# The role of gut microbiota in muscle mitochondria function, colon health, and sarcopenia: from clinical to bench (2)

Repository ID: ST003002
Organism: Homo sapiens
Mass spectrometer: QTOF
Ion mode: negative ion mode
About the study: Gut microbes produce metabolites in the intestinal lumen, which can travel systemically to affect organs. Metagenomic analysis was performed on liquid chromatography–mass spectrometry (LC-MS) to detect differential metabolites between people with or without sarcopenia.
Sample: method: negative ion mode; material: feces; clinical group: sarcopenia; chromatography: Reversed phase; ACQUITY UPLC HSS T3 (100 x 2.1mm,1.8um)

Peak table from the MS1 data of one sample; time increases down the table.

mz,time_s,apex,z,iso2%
264.933,8,2.3e2,-,-
103.977,15,3.4e2,-,-
113.973,23,2.9e2,-,-
299.906,28,4.6e2,-,-
327.920,31,2.8e2,-,-
103.977,33,3.3e2,-,-
628.871,34,3.3e2,-,-
197.962,38,3.2e2,-,-
162.940,41,1.2e3,-,-
250.980,41,3.7e2,-,-
246.049,41,6.9e2,-,-
227.101,42,1.3e3,-,-
320.997,42,1.3e3,-,-
223.020,42,9.1e2,-,-
437.921,42,4.5e2,-,-
210.962,42,4.1e2,-,-
436.945,42,9.0e2,-,-
516.949,42,8.8e2,-,-
614.925,42,8.6e2,-,-
534.922,42,7.9e2,-,-
453.895,42,6.4e2,-,-
355.919,42,5.7e2,-,-
439.029,42,4.7e2,-,-
712.904,42,4.6e2,-,-
551.871,42,3.7e2,-,-
550.896,43,8.6e2,-,-
648.873,43,6.5e2,-,-
314.895,43,6.4e2,-,-
412.873,43,4.7e2,-,-
355.102,43,3.9e2,-,-
480.979,43,3.7e2,-,-
154.062,43,1.3e3,-,-
478.982,43,1.2e3,-,-
317.146,43,8.9e2,-,-
428.847,43,7.4e2,-,-
232.893,43,7.4e2,-,-
592.932,43,5.8e2,-,-
216.919,43,4.7e2,-,-
194.937,43,3.2e2,-,-
351.056,44,8.7e2,-,-
